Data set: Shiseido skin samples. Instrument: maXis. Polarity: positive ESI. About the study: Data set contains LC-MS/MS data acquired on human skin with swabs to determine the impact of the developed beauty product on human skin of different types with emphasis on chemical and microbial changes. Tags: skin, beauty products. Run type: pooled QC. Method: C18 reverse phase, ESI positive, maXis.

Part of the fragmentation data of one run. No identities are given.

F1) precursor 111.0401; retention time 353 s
87.0028 29.3, 88.0230 100.0, 97.0296 38.7, 99.9517 4.1, 111.0384 4.1

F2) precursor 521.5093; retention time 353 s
344.3290 11.1, 350.4262 15.8, 395.4842 10.9, 397.4802 10.9, 444.9842 10.9, 451.4942 27.1, 492.8069 12.5, 494.8297 13.9, 498.4940 44.3, 506.5868 12.6, 507.4948 100.0, 516.4923 22.8, 516.8392 11.1, 517.0077 14.0

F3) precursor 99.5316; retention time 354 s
79.0172 10.8, 88.0226 100.0, 97.0024 9.7, 97.0297 39.4

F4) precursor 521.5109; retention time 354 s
292.9019 27.3, 426.8417 18.8, 428.7729 19.7, 454.9372 18.4, 464.5489 19.4, 494.8229 17.8, 498.5018 36.0, 498.9959 31.9, 506.1671 16.9, 507.5001 100.0, 508.0005 59.7, 508.5025 29.8, 516.5102 25.0, 519.7824 19.6

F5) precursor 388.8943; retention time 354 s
254.8755 19.9, 262.9154 23.1, 269.9264 21.5, 274.9020 21.3, 302.8972 17.3, 316.8480 31.7, 329.8854 40.6, 350.8686 18.5, 352.8522 19.9, 354.8972 18.3, 368.8837 52.8, 370.8847 18.5, 386.8889 28.3, 388.8981 100.0

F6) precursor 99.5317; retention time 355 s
79.0179 77.5, 88.0249 75.8, 89.0989 8.1, 91.0293 25.4, 97.0273 100.0

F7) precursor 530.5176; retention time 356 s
129.0491 38.7, 226.9017 39.9, 262.9111 39.9, 330.9820 39.9, 370.1961 46.9, 389.6882 33.7, 430.2542 42.0, 441.4865 33.3, 443.1462 41.2, 498.4876 41.6, 507.4892 100.0, 508.0022 77.3, 512.1409 36.6, 517.0095 43.6

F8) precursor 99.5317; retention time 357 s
87.0076 5.1, 87.9316 9.0, 88.0224 75.5, 97.0271 100.0

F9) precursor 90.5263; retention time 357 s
88.0245 100.0

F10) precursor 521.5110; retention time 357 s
196.9106 19.3, 237.9439 15.1, 238.9549 13.8, 248.9164 17.5, 318.8452 14.6, 389.8420 16.1, 444.8413 18.3, 454.9354 14.9, 468.4384 14.0, 474.8358 14.9, 498.4923 57.6, 506.7326 19.3, 507.4977 100.0, 507.9917 48.2

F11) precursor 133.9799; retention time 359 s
94.9240 8.6, 115.9661 18.8, 133.9788 100.0

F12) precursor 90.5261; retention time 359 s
88.0215 100.0, 88.3262 16.3, 88.5240 56.6

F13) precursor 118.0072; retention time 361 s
84.9578 100.0

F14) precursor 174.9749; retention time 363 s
105.0321 11.9, 143.9455 7.4, 155.9908 5.5, 156.9637 16.8, 159.9732 8.4, 174.9735 100.0

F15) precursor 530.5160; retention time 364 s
257.7603 29.5, 272.8822 23.6, 349.9016 22.3, 363.2956 37.0, 365.8670 27.6, 475.0913 24.7, 475.2992 21.4, 489.5294 28.1, 496.8191 28.4, 498.4943 26.0, 498.9957 22.8, 506.8235 43.7, 507.5016 100.0, 525.7675 34.9

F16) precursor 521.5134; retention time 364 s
247.9380 21.9, 322.8806 18.5, 330.0986 17.4, 344.8370 21.2, 366.8781 18.0, 405.8068 15.1, 415.1282 19.0, 436.8418 17.1, 451.4906 19.0, 498.4958 26.8, 503.5747 14.9, 507.4948 100.0, 507.9999 34.3, 517.5143 14.9

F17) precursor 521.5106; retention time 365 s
274.8928 36.4, 349.1146 40.6, 350.3925 32.4, 386.4749 33.0, 426.8517 41.8, 433.4983 31.8, 444.0016 31.5, 447.9206 32.7, 498.4921 65.5, 499.1313 46.4, 507.4993 100.0, 508.0107 45.8, 516.5122 45.1, 519.3405 35.2

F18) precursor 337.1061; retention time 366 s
235.1377 28.3, 249.9035 25.2, 270.8784 22.6, 276.9145 13.4, 283.8549 24.9, 290.9083 24.4, 292.1577 24.9, 295.1651 8.4, 295.7099 27.8, 297.8886 21.8, 309.9109 14.4, 318.9081 22.8, 321.1279 18.9, 337.1045 100.0

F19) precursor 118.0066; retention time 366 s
115.5013 100.0

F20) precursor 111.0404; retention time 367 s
87.8997 55.5, 88.0227 59.7, 99.9023 21.0, 108.0173 100.0

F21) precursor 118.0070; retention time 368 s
90.9482 74.8, 95.0287 100.0, 99.9403 45.8, 100.0179 52.7

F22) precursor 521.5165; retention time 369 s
271.9231 12.4, 319.9248 15.0, 344.8172 13.7, 451.4854 15.6, 452.4944 14.8, 468.8284 12.5, 491.3208 13.4, 497.0105 15.3, 498.4995 86.2, 502.8562 14.6, 507.5007 100.0, 507.9930 17.1, 508.0245 15.0, 510.0063 19.2

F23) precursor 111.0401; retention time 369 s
79.0179 19.5, 82.0225 10.3, 87.0019 8.8, 88.0236 93.7, 90.0175 12.3, 91.0278 15.4, 96.0096 18.3, 97.0281 100.0, 99.0150 11.1, 104.8496 11.3, 106.0157 13.5, 111.0432 9.4

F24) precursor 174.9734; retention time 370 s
84.9580 8.0, 137.9545 11.4, 144.9655 6.7, 157.0274 11.2, 163.9615 9.5, 174.9747 100.0

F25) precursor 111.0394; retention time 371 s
79.0213 44.5, 79.0610 4.9, 87.0040 41.2, 88.0237 100.0, 91.0285 30.8, 97.0341 28.1, 100.0307 74.7, 100.1110 5.5, 102.0350 24.4

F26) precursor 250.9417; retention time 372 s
172.9678 30.6, 186.9301 16.2, 194.9133 16.2, 198.9337 14.2, 214.9184 16.0, 215.9572 7.4, 216.9614 4.2, 217.1100 7.0, 227.9615 16.0, 232.9227 31.6, 234.9549 62.0, 239.9309 10.4, 249.1855 26.4, 250.9385 100.0

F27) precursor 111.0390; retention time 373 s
79.0185 60.8, 88.0234 100.0, 99.0092 24.5, 109.0410 28.4

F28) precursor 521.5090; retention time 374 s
157.9235 25.1, 229.9212 24.8, 310.9281 17.4, 319.9391 19.3, 350.4001 23.4, 402.8219 21.7, 442.8402 17.2, 462.4562 18.5, 478.4684 22.9, 498.5021 56.5, 507.5056 100.0, 507.9974 39.3, 508.4922 19.5, 519.5164 18.3

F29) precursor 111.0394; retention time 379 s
74.9752 19.3, 79.0178 22.9, 88.0098 28.1, 88.0229 100.0

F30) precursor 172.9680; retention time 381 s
114.0956 73.3, 124.9699 100.0, 128.1249 88.9, 154.9586 94.4

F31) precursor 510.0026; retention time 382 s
201.9671 24.2, 212.9479 23.5, 215.9666 20.3, 233.8909 32.7, 367.6628 27.2, 425.8235 21.4, 451.8256 19.0, 480.7935 18.7, 498.4924 43.4, 498.9966 24.2, 499.5435 19.6, 503.7948 24.4, 506.8240 25.7, 507.4954 100.0

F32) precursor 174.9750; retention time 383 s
114.0911 15.0, 153.9516 17.5, 157.0182 9.2, 158.9787 12.1, 174.9718 100.0

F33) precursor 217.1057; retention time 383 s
147.0758 18.5, 163.9546 11.1, 164.9419 12.9, 212.9151 25.3, 217.1053 100.0

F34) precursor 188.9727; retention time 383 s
106.9056 31.1, 110.0957 21.9, 133.9752 10.5, 134.0150 35.3, 134.9474 38.2, 135.9423 26.0, 152.9561 30.2, 170.9686 69.3, 175.9817 33.6, 188.9748 100.0

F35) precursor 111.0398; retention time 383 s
81.0117 23.0, 82.0246 29.4, 88.0261 66.0, 91.0284 23.3, 97.0113 22.3, 97.0299 100.0, 100.0326 35.4, 109.0371 27.3

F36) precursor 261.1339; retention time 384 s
134.9782 10.1, 147.0577 15.6, 194.9073 8.9, 230.9151 13.1, 239.9356 3.6, 242.9429 10.5, 261.1313 100.0

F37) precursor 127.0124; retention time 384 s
84.9594 73.7, 90.9466 82.5, 106.9290 15.0, 125.0897 100.0

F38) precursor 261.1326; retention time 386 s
84.9163 2.1, 215.8791 11.7, 220.8647 2.1, 221.9198 11.5, 251.9077 13.2, 261.1303 100.0

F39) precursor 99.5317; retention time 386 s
79.0162 23.8, 82.0231 19.2, 88.0220 81.8, 89.0248 24.4, 97.0287 100.0

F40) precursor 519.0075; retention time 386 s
95.0123 18.2, 193.9411 11.7, 406.8167 11.8, 430.7560 10.4, 452.0576 10.2, 460.4967 17.0, 462.9569 15.7, 493.7926 11.3, 498.4868 11.8, 498.9866 23.5, 499.1376 13.9, 507.4972 100.0, 508.0043 11.4, 517.2913 11.5

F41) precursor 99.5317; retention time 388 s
79.0199 26.4, 88.0234 100.0, 89.0242 7.8, 96.9824 7.7, 97.0277 21.2

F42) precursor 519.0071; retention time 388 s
407.1556 21.9, 454.9318 14.3, 474.8177 17.6, 488.4925 15.2, 494.2950 17.1, 498.4945 29.7, 498.9950 29.9, 499.5113 18.4, 504.4556 17.2, 507.5063 100.0, 507.9054 21.0, 507.9963 25.0, 508.4977 18.0, 516.5071 24.3

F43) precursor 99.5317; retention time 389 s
79.0166 27.2, 79.0942 6.2, 88.0232 100.0, 97.0302 34.7

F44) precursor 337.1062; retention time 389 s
272.8393 10.2, 275.8423 26.0, 297.8915 26.0, 306.9019 26.0, 308.9104 21.0, 313.8945 31.7, 327.9199 23.4, 329.9239 18.6, 337.1059 100.0

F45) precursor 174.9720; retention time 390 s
89.0794 2.8, 130.0387 8.0, 132.0350 10.7, 138.9494 7.2, 148.9534 14.3, 174.9730 100.0

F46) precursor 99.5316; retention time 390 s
79.0168 34.0, 87.0036 12.6, 88.0237 78.4, 90.8789 21.9, 97.0287 100.0

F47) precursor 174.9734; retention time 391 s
132.0108 20.3, 156.0967 22.6, 174.9700 100.0

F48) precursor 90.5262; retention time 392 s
88.0243 100.0

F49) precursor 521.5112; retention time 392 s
237.9374 25.1, 266.9296 25.1, 286.8593 27.3, 344.9341 27.3, 349.9023 39.4, 399.0284 19.0, 434.7914 24.7, 444.4984 21.2, 452.8159 21.2, 498.4941 53.7, 498.5825 24.1, 501.7612 18.6, 507.5047 100.0, 519.5020 19.8

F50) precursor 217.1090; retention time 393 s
198.9609 100.0

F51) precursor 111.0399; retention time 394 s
79.0171 48.2, 88.0227 100.0, 90.8691 7.9, 91.0436 12.1, 96.0129 43.2, 97.0277 82.1

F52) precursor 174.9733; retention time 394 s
156.9495 27.7, 157.9646 21.4, 174.9736 100.0

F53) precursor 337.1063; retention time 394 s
125.0239 66.9, 276.8471 60.8, 283.3524 57.7, 283.8874 43.8, 290.8960 67.7, 294.8889 51.5, 298.8994 73.8, 302.8678 75.3, 309.9071 48.4, 310.8801 74.6, 310.9122 63.0, 318.8992 100.0, 326.9204 13.8, 335.1861 26.9

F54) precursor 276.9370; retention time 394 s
91.0555 51.1, 192.0915 42.1, 192.9098 35.7, 194.9077 30.2, 212.9176 60.0, 218.1127 30.2, 230.9311 100.0, 242.9116 44.7, 258.9330 37.5, 260.9306 24.7, 266.9498 22.6, 269.9203 39.6, 275.2834 55.3, 276.9375 75.3

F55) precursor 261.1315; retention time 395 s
202.9556 10.1, 212.9217 17.1, 212.9526 10.4, 218.9408 13.5, 219.8812 6.3, 221.9253 29.1, 261.1352 100.0

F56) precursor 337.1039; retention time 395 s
258.8693 18.4, 272.8915 19.5, 275.8532 17.1, 277.2065 13.2, 288.8845 27.5, 290.9007 20.0, 295.1849 15.1, 297.7381 30.4, 330.3874 6.5, 334.9284 18.4, 337.1076 100.0

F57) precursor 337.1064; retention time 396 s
206.9254 23.0, 232.0490 24.4, 243.8643 23.9, 263.1151 4.3, 269.9594 25.6, 287.0261 10.3, 289.1705 14.4, 289.2486 7.7, 290.9114 25.6, 293.8712 19.1, 294.9151 16.3, 296.1850 15.1, 298.7776 8.1, 337.1065 100.0

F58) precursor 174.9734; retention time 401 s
108.0561 15.6, 126.9765 16.6, 156.9650 27.7, 174.9720 100.0

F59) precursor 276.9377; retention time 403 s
134.1310 4.5, 185.8976 15.8, 194.8977 5.7, 213.8782 18.1, 225.1287 10.6, 230.9316 41.6, 248.9453 17.3, 250.1896 23.5, 250.9344 17.6, 260.1330 4.5, 266.9506 100.0, 269.9214 43.6

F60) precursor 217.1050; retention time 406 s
133.9982 4.0, 158.9028 17.1, 192.9379 17.5, 200.9310 27.3, 217.1019 100.0

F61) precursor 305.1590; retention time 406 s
131.0823 24.1, 170.9405 12.5, 226.9945 23.6, 254.9200 4.9, 258.9099 28.7, 272.2686 5.1, 279.8896 22.5, 285.9294 17.9, 305.1569 100.0

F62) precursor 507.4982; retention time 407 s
321.9414 25.7, 338.9026 31.4, 343.4026 32.7, 352.3727 25.4, 360.8733 24.4, 362.3653 31.1, 374.8076 31.1, 395.0026 28.2, 398.8578 36.5, 411.7972 35.2, 494.9235 25.4, 498.4888 56.5, 505.2734 29.8, 507.4996 100.0

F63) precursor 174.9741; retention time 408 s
144.0348 4.5, 148.0501 48.8, 156.9620 21.0, 163.9645 5.9, 174.9734 100.0

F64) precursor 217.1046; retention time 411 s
165.9417 17.2, 198.9516 19.8, 200.9203 21.2, 217.1067 100.0

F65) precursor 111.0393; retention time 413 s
88.0312 43.7, 97.0285 100.0

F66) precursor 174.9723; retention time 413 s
128.9406 19.1, 132.0376 15.1, 156.9475 7.1, 174.9728 100.0

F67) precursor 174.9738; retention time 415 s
156.9624 27.1, 174.9714 100.0

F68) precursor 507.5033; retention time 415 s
155.0064 23.0, 293.9011 22.8, 319.1908 17.3, 330.8788 16.4, 349.7871 18.9, 369.3905 27.3, 408.2873 16.9, 424.8299 13.7, 469.8352 14.8, 470.8174 17.8, 488.7953 15.9, 498.4956 15.0, 503.0422 14.4, 507.5020 100.0

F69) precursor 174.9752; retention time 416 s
130.0382 82.7, 134.9788 78.9, 156.9736 100.0

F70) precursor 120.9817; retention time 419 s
84.9589 100.0, 102.9686 29.2, 119.0338 12.3, 120.9813 64.2

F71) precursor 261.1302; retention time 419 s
150.1949 5.1, 157.0584 5.1, 176.9017 16.8, 200.9452 19.3, 220.9083 26.7, 232.9678 33.5, 242.9481 33.0, 261.1306 100.0

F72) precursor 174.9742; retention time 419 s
156.9634 12.8, 158.9658 13.6, 174.9746 100.0

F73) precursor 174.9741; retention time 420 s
130.0409 15.3, 133.0220 19.6, 138.9563 16.8, 156.9597 11.5, 162.0132 11.5, 168.9651 20.8, 174.9737 100.0

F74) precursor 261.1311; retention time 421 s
214.9286 19.8, 218.1365 19.6, 221.1124 17.5, 227.2144 3.7, 230.9327 20.8, 239.9272 20.2, 261.1283 100.0

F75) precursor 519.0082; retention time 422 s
168.9774 26.0, 348.9908 27.9, 395.4795 21.8, 407.9306 23.3, 451.4930 32.3, 473.8058 22.3, 480.5251 27.9, 492.8333 21.3, 498.4996 58.8, 507.4998 100.0, 508.0669 23.8, 516.5016 31.6, 517.0087 29.7, 519.0068 22.8

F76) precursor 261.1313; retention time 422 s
148.0444 13.8, 155.9980 2.9, 173.1605 2.9, 189.1551 4.0, 256.2111 2.9, 261.1282 100.0

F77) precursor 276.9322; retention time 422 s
91.0400 65.5, 147.0506 40.7, 194.9150 41.4, 205.1102 53.1, 212.9143 65.5, 218.1057 26.9, 246.0842 53.1, 248.9463 51.7, 266.9522 100.0, 267.9453 91.7

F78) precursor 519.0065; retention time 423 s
231.0179 18.4, 254.9626 16.2, 329.9736 18.6, 350.8692 19.6, 414.4707 19.8, 451.4907 24.0, 451.9881 24.5, 457.1036 26.5, 498.4941 73.0, 498.9948 19.6, 507.5060 100.0, 509.7602 27.2, 510.4113 16.2, 517.3679 18.1

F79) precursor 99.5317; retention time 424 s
79.0373 5.3, 88.0228 100.0, 88.9051 5.3, 90.8628 7.7, 94.8718 5.9, 97.0281 48.7

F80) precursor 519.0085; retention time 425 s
243.9486 34.5, 302.9165 30.3, 316.1894 29.5, 343.3265 38.1, 440.4842 31.0, 476.1254 28.3, 498.4942 100.0, 498.9956 26.2, 507.4933 47.9, 507.9990 40.8, 508.5013 32.7, 511.2379 60.4, 516.5063 27.1, 519.0048 25.0

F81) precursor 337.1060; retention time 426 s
161.0589 5.3, 179.0641 9.1, 290.9017 18.5, 337.1043 100.0

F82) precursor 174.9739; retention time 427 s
84.9569 11.0, 115.0394 10.7, 139.0144 19.0, 156.9631 28.7, 174.9704 100.0

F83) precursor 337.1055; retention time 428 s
253.9993 27.1, 270.9833 17.2, 278.2578 9.9, 310.8661 11.2, 311.9142 15.1, 329.8922 30.0, 334.9038 29.5, 335.2184 7.3, 335.2770 21.4, 337.1047 100.0

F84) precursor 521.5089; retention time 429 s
175.9900 32.9, 246.9197 45.9, 249.9040 29.7, 410.4959 27.9, 426.8344 32.3, 455.9259 30.1, 470.7987 43.7, 488.7791 34.2, 493.8612 32.6, 498.4966 64.9, 498.5876 27.9, 507.5061 100.0, 507.9988 47.5, 509.8982 29.7

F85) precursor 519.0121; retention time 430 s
183.0943 23.4, 229.9198 27.8, 304.8747 23.4, 322.8807 25.7, 342.8873 26.6, 383.8918 31.0, 386.4752 28.7, 434.3157 23.7, 482.3112 24.3, 499.4792 31.0, 507.4946 100.0, 507.9904 43.3, 508.5053 23.4, 516.5158 46.5

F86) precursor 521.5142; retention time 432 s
241.9242 13.2, 248.9977 24.7, 266.9272 11.6, 294.8311 13.5, 319.9403 18.2, 339.9759 18.8, 349.8965 17.4, 350.4059 21.4, 377.4659 13.2, 433.9423 12.8, 434.7645 11.8, 498.4950 100.0, 507.4949 80.5, 508.5046 35.6

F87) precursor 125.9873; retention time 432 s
89.9704 90.4, 102.9696 100.0

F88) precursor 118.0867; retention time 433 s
96.5419 5.7, 118.0841 100.0

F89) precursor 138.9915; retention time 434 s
84.9602 100.0, 99.0522 24.0, 102.9786 54.2, 120.9807 14.4, 138.9951 36.1

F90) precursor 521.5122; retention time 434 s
250.9033 19.4, 291.9409 29.0, 324.8910 21.0, 330.8680 21.3, 350.4019 26.8, 368.8950 24.6, 395.4769 32.8, 436.8393 23.8, 454.9356 22.4, 498.4920 63.9, 505.2555 20.5, 507.5019 100.0, 507.9806 29.0, 516.4918 23.8

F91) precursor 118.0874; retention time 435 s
82.0140 22.1, 100.9981 30.6, 118.0882 100.0
